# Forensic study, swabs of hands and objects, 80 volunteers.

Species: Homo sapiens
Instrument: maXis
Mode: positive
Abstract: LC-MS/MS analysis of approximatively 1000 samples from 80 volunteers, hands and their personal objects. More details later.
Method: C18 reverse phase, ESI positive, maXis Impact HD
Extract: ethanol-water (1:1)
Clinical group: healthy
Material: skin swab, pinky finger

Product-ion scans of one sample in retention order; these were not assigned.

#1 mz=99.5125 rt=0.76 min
77.997 180
82.995 216
87.004 999
88.003 463
88.024 546
89.000 152
91.027 185
96.008 469
97.012 224
97.028 167
97.952 160
98.003 206

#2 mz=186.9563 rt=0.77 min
77.029 311
114.979 335
118.080 396
128.958 335
143.122 432
144.082 378
146.063 554
147.066 360
153.957 341
163.933 341
167.964 390
175.036 360
178.042 390
181.952 999

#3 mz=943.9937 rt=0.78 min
205.102 614
364.786 486
550.409 403
626.881 431
632.033 513
639.581 623
641.106 467
734.589 559
737.976 449
741.539 422
766.115 532
785.266 477
841.371 623
943.994 999

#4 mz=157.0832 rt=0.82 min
97.060 178
97.942 191
98.095 184
106.991 164
111.076 198
112.115 171
113.030 161
114.972 154
121.101 124
125.834 117
126.965 117
139.074 121
157.082 999

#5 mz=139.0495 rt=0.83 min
97.037 643
98.984 762
102.974 576
120.889 51
121.038 999
124.035 660
127.923 508
139.051 880

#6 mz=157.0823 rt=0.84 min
95.975 132
97.066 167
99.043 134
110.068 127
112.083 127
113.030 125
114.967 116
125.002 88
125.028 160
129.973 77
140.117 154
141.094 136
149.012 136
157.084 999

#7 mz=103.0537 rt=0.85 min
84.959 274
88.026 382
91.031 318
91.928 414
97.026 999
103.055 929

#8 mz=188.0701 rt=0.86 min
86.097 346
112.012 371
125.941 397
132.105 567
134.101 331
143.120 482
144.083 326
146.057 648
152.085 301
158.103 346
166.083 311
170.062 331
184.116 387
188.068 999

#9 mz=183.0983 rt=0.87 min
97.969 999
120.983 318
131.978 318
133.028 343
137.103 328
140.966 387
141.959 798
142.960 313
159.969 975
164.832 372
165.057 353
166.965 323
180.050 318
183.099 911

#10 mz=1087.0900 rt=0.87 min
166.094 199
167.094 206
168.035 229
543.938 206
545.605 214
595.037 221
709.387 217
902.769 299
922.002 999
922.082 295
922.140 225
922.996 262
923.044 265
992.090 206

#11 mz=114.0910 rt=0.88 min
79.052 74
114.092 999

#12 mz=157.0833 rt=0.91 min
87.049 117
94.068 117
110.078 104
112.092 171
113.964 110
124.041 154
125.004 104
133.979 201
138.096 123
139.072 134
139.955 123
141.095 106
144.046 173
157.086 999

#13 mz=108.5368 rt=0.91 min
81.072 716
86.999 999
100.028 999

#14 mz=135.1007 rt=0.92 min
114.094 546
116.034 379
135.104 999

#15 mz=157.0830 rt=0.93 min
106.987 323
110.074 236
111.115 100
112.086 253
112.102 188
114.092 236
117.930 297
125.009 310
137.031 244
138.022 284
139.082 236
145.047 297
157.081 999

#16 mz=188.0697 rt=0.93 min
124.044 433
126.004 446
132.100 899
143.114 579
143.996 406
144.039 400
144.085 480
146.058 966
147.069 573
156.058 400
162.002 400
169.112 473
184.125 406
188.068 999

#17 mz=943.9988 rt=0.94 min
157.083 812
249.049 786
420.055 999
471.063 653
479.892 772
520.824 999
524.920 706
563.563 706
563.610 693
606.982 706
673.109 626
696.029 759
774.456 626
902.012 679

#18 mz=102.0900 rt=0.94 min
79.021 440
82.024 180
84.957 166
88.023 999
88.931 57
92.104 67
97.028 470
98.066 107
99.983 93
100.032 233
102.093 186

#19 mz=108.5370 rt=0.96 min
87.004 299
96.589 130
98.512 999
99.013 304
99.138 158
100.482 190

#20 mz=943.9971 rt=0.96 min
306.107 569
391.441 476
407.051 390
522.450 450
593.816 404
595.367 251
595.872 370
668.434 311
685.950 384
837.465 324
896.212 351
896.819 324
936.327 251
944.005 999

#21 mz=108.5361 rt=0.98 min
81.935 406
86.003 541
87.003 999
98.013 639
105.020 593
105.036 571
107.013 473

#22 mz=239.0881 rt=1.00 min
84.960 88
95.085 110
97.066 158
120.084 133
125.053 110
133.101 95
139.037 113
140.105 158
177.154 156
187.117 100
221.091 125
230.150 143
231.920 151
239.088 999

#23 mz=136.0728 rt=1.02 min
75.968 234
103.912 142
113.960 192
115.004 167
136.071 999

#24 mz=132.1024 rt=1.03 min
86.093 999
89.062 386
113.962 403
114.100 369
117.055 160
119.032 495
120.992 327
129.012 470

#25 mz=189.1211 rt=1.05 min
86.100 352
88.908 295
98.103 284
128.982 341
132.110 363
141.048 289
143.999 454
144.079 851
144.113 307
146.054 999
146.057 658
155.108 278
159.959 295
160.074 278

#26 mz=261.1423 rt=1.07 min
84.045 545
86.091 999
122.019 424
130.046 855
132.099 462
135.118 431
159.065 545
162.007 522
169.019 500
234.069 469
241.743 439
244.123 416
244.151 462
261.139 674

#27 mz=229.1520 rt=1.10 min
103.077 336
111.115 371
116.075 331
118.085 311
122.030 297
123.115 277
133.094 267
153.957 297
167.076 272
183.107 346
186.951 282
193.153 297
225.061 272
229.154 999

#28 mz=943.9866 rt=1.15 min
157.080 344
224.173 271
249.061 254
274.001 327
384.207 350
448.831 254
450.353 333
456.087 271
498.477 356
566.928 282
756.122 237
788.973 322
941.498 344
943.989 999

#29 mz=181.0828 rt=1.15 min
96.969 352
97.967 908
107.061 422
113.964 457
139.955 359
139.981 422
141.957 366
157.969 443
158.962 373
159.964 999
162.004 394
163.943 380
171.103 514
181.084 380

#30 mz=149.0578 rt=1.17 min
90.946 606
104.008 442
113.962 393
114.043 516
122.018 573
123.118 377
130.010 508
132.002 999
138.929 573
139.016 631
139.051 696
149.060 720

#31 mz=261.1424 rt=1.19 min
86.098 528
132.100 537
162.012 438
166.170 528
191.062 421
198.107 479
203.039 528
214.100 495
217.075 999
219.987 512
233.042 528
243.034 553
250.110 446
250.947 438

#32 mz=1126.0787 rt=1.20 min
142.058 216
159.092 223
171.027 276
183.101 201
188.068 715
189.069 208
203.054 223
205.092 999
206.103 235
209.081 250
454.929 314
850.040 246
921.982 325
922.025 484

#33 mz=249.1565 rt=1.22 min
105.032 999
114.093 603
115.092 462
116.993 429
136.072 586
158.113 429
171.001 512
185.132 479
191.029 479
193.098 710
195.103 413
204.160 388
213.066 726
238.131 595

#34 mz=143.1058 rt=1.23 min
81.072 210
83.026 267
84.957 458
85.063 408
97.068 130
101.003 214
107.083 248
115.064 141
120.023 214
125.062 225
125.097 500
125.982 137
137.017 99
143.104 999

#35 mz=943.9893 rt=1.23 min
233.115 530
309.001 649
325.120 390
335.980 420
386.467 739
640.567 539
648.161 430
666.247 469
709.219 430
750.966 500
786.441 649
854.505 510
941.432 440
943.987 999

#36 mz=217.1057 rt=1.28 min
101.061 235
111.042 262
118.073 289
133.926 258
149.008 271
155.064 484
163.142 235
171.103 307
173.085 425
183.987 253
194.127 312
195.053 303
199.094 240
217.105 999

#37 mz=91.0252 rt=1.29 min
88.022 999
88.524 507

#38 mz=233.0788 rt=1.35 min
98.987 421
101.984 312
130.979 406
146.119 414
151.082 523
173.080 406
182.985 390
192.943 476
214.954 585
216.054 445
217.107 406
218.131 382
219.033 484
233.076 999

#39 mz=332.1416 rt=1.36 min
89.058 424
95.085 452
149.061 999
161.994 308
215.105 452
219.048 376
228.065 315
229.117 329
237.062 424
241.092 438
246.124 404
264.034 376
291.915 527
298.129 363

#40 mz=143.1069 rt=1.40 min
75.996 291
83.055 159
84.961 840
91.031 357
102.968 318
107.084 247
114.051 187
120.985 252
124.017 176
125.097 318
133.042 467
143.104 999

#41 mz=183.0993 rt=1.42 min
97.968 293
98.960 109
111.071 103
113.958 140
125.059 111
127.004 120
141.958 363
159.967 280
161.049 105
162.003 100
165.108 122
166.086 103
179.099 100
183.096 999

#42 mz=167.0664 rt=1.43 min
84.961 999
84.981 490
95.046 472
125.986 708
131.050 654
138.057 454
143.996 672
144.966 454
146.064 908
147.964 445
149.063 472
150.016 463
151.107 554
167.068 590

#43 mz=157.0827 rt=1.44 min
95.085 200
97.855 231
98.068 204
106.993 244
110.072 275
111.080 186
112.029 338
121.103 191
139.077 146
145.052 280
157.083 999

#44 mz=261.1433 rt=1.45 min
105.075 727
132.103 669
139.039 466
144.001 534
151.070 427
169.026 456
188.069 999
199.038 475
214.939 582
216.071 572
230.129 601
244.126 727
245.087 456
261.146 572

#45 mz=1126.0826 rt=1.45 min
170.054 204
184.913 106
187.896 123
188.067 500
189.069 198
205.093 999
206.095 145
209.089 166
226.106 108
526.109 104
528.560 127
922.011 313
995.431 115
1016.585 125

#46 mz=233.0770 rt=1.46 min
115.053 276
126.974 448
138.875 152
142.072 338
160.026 234
160.999 227
174.810 503
189.020 331
199.077 289
199.136 227
215.134 282
217.105 999
218.101 248
233.077 613

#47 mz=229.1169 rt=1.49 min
111.082 307
114.094 296
123.113 264
141.978 291
155.029 248
155.126 370
168.139 291
169.125 275
175.120 312
181.901 312
183.109 999
187.104 312
198.068 360
211.114 312

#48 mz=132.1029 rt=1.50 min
86.098 547
88.044 634
91.065 384
95.062 307
108.957 279
111.926 269
113.060 999
113.959 547
114.100 490

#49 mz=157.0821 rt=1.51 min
97.066 202
98.076 226
110.074 175
113.058 127
114.092 157
116.974 219
125.002 294
129.093 157
133.979 157
134.025 171
139.077 157
141.093 157
143.103 178
157.083 999

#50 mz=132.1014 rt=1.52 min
104.002 674
111.015 924
113.051 712
115.085 575
132.104 999

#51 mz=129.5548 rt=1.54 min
84.080 959
84.958 675
85.028 797
97.989 607
106.960 837
114.102 729
114.974 999
115.918 540
116.931 932
126.044 904
127.010 918
127.050 729

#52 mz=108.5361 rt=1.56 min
86.028 496
86.999 377
93.377 404
98.017 364
98.514 999
98.537 145
98.572 106
102.686 112

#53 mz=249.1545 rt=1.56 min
82.103 317
109.077 265
114.098 204
125.095 260
136.073 999
143.102 223
173.103 185
188.067 298
193.040 208
195.039 241
213.046 336
217.037 227
231.222 218
232.084 241

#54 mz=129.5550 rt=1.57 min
84.051 565
97.029 883
103.057 970
109.036 999
113.062 782
118.046 695
123.913 434

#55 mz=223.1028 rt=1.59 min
120.075 432
120.099 270
131.027 540
137.031 396
164.042 369
166.086 999
167.086 279
182.993 477
183.077 333
198.962 468
200.977 387
201.948 270
205.096 405
223.104 360

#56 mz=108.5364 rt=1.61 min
86.006 866
87.005 189
96.012 733
99.015 999

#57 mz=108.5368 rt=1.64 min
97.029 685
97.985 599
98.021 885
98.995 999

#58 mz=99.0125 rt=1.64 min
90.524 925
96.014 867
97.035 999

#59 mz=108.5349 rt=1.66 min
97.517 358
98.512 999
99.011 116
106.539 358

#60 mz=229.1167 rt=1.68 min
95.089 444
97.970 428
115.091 508
118.017 468
118.088 436
121.976 476
123.038 523
123.078 389
137.126 492
169.047 674
183.112 666
195.109 428
209.918 547
211.101 999

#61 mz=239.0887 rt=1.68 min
121.084 256
122.085 256
123.052 222
127.073 214
147.068 273
151.112 239
171.085 294
184.020 214
199.010 185
205.090 155
207.077 160
216.031 143
237.133 227
239.086 999

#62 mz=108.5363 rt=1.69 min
78.000 999
87.004 833
89.972 464
90.959 464
96.008 916
96.900 749
97.031 666

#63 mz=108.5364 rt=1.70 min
83.369 162
87.007 429
89.509 155
97.031 458
97.294 331
97.518 500
97.549 331
98.511 999
106.035 479

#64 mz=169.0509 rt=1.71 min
82.941 999
110.064 742
111.046 628
123.116 971
123.964 728
126.986 271
142.068 757
149.965 728
150.060 742
151.028 271
152.093 799
153.014 614
153.132 771
169.047 742

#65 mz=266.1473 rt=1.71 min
95.087 904
111.120 742
120.077 446
130.035 999
132.048 540
136.074 864
188.073 567
211.083 661
215.062 594
222.139 554
225.079 837
229.036 540
245.105 486
249.118 688

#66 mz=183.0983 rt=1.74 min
84.047 49
97.968 75
100.967 44
107.048 44
129.998 57
137.097 44
138.054 44
141.957 217
156.138 103
159.968 124
160.976 52
164.044 44
165.098 51
183.098 999

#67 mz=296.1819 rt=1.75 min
138.047 215
161.067 246
166.085 274
179.844 215
183.095 999
184.100 202
201.116 188
217.072 205
218.074 192
250.947 209
257.029 202
257.257 209
273.070 195
275.259 233

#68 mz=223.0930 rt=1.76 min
98.101 450
113.960 425
127.075 533
130.995 475
141.959 400
159.961 508
178.126 999
182.013 425
183.025 358
192.069 258
200.119 325
207.090 283
213.092 508
223.092 433

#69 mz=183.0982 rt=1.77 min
97.968 95
113.963 104
119.940 58
124.092 58
134.947 75
141.956 153
142.948 59
149.104 72
159.969 255
162.013 66
164.947 89
165.088 74
177.972 81
183.097 999

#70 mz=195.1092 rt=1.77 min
107.079 404
108.050 298
127.046 423
129.111 391
130.963 331
136.071 999
137.079 410
138.054 298
139.121 298
139.156 251
149.002 351
172.129 410
178.044 324
191.078 377

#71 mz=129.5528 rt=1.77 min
88.949 879
97.009 686
109.036 925
111.042 462
113.062 850
118.045 999
127.050 835

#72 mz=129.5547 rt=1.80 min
84.955 972
97.993 630
101.025 110
111.867 835
114.102 671
118.047 698
127.046 999

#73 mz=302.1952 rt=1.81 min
102.093 789
110.070 462
115.083 437
116.072 504
121.064 437
137.058 999
153.087 487
163.114 730
181.054 915
197.126 437
243.040 546
245.063 470
263.080 890
286.156 437

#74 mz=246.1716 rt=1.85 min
85.030 478
86.093 418
101.059 427
109.067 521
139.103 615
166.052 487
167.101 606
169.073 512
201.124 461
205.036 452
213.060 470
226.064 452
228.239 555
246.170 999

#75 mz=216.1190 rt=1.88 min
89.052 537
105.030 999
107.044 762
111.031 674
123.115 787
128.989 949
135.934 837
153.082 612
173.077 549
179.107 549
187.019 712
197.112 687
197.889 737
200.099 599

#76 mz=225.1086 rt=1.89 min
83.084 353
97.969 241
114.091 247
136.076 364
141.093 341
162.004 253
165.047 288
174.051 423
179.016 382
182.991 259
183.093 270
198.135 241
202.004 311
225.107 999

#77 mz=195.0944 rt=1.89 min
83.060 461
101.105 452
108.978 509
113.970 586
119.079 576
125.037 615
126.965 413
136.071 999
141.048 576
142.060 701
146.045 653
151.092 653
173.045 461
174.101 672

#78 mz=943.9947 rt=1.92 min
333.074 353
337.099 362
370.066 465
382.895 422
401.164 362
502.501 594
522.935 370
603.006 388
605.019 508
751.864 388
795.009 542
829.155 379
889.244 525
943.981 999

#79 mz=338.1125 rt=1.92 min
137.068 810
156.073 837
189.023 648
200.099 837
226.856 783
264.709 783
265.153 769
280.155 675
293.244 864
294.229 999
299.029 878
319.093 661
320.095 756
328.173 810

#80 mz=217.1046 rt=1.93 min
97.102 164
114.089 154
125.060 174
144.083 278
145.093 161
155.113 205
157.088 164
165.008 177
173.089 213
183.099 180
183.128 286
199.138 154
201.115 193
217.105 999

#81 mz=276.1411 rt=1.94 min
118.978 421
123.087 485
133.085 471
145.016 464
160.029 421
162.039 999
205.039 599
217.145 414
221.115 464
232.102 435
247.073 400
257.061 450
257.249 471
276.141 657

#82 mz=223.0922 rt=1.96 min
113.098 272
114.959 170
131.971 428
148.050 415
165.062 272
179.107 435
188.979 265
192.113 347
195.050 143
197.099 367
197.185 265
204.965 258
207.108 320
223.091 999

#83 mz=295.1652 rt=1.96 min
120.081 962
122.079 496
131.050 423
132.066 430
132.103 460
136.071 875
140.047 503
156.073 452
166.081 999
171.040 532
174.043 474
181.086 474
223.200 423
293.102 489

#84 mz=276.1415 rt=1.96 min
89.060 762
95.087 736
113.136 999
116.034 812
161.029 724
162.037 786
173.896 812
184.986 736
188.067 849
215.960 762
218.039 762
235.070 899
257.275 724
276.138 911

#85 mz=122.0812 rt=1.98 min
82.027 526
84.955 359
88.026 683
91.024 289
95.083 543
99.029 219
102.034 394
105.930 254
122.082 999

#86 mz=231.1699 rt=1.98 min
117.071 891
132.110 783
156.095 675
168.072 850
178.050 716
185.046 783
189.124 756
190.990 783
195.092 999
212.049 769
213.075 689
214.045 743
215.201 702
231.173 986

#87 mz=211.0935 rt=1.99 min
85.067 380
97.995 485
113.060 457
129.971 408
139.044 478
139.107 443
143.991 359
145.992 429
149.056 338
162.007 387
182.107 352
192.954 500
195.103 584
211.094 999

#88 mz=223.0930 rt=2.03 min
104.054 183
116.004 140
119.045 162
149.136 158
157.058 255
159.057 259
174.067 345
176.053 187
178.122 212
179.062 144
179.160 122
182.980 226
185.076 169
223.095 999

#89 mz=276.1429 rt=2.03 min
116.069 318
121.066 380
128.942 392
169.040 375
191.092 290
195.106 335
203.017 318
229.993 307
230.096 369
233.130 301
245.143 426
258.127 312
265.040 290
276.140 999

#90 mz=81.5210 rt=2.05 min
79.019 999

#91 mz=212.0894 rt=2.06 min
95.087 642
97.115 999
105.073 701
110.108 749
123.045 975
125.989 654
137.126 654
143.998 619
152.032 690
162.012 701
182.994 630
195.107 773
203.111 785
207.016 678
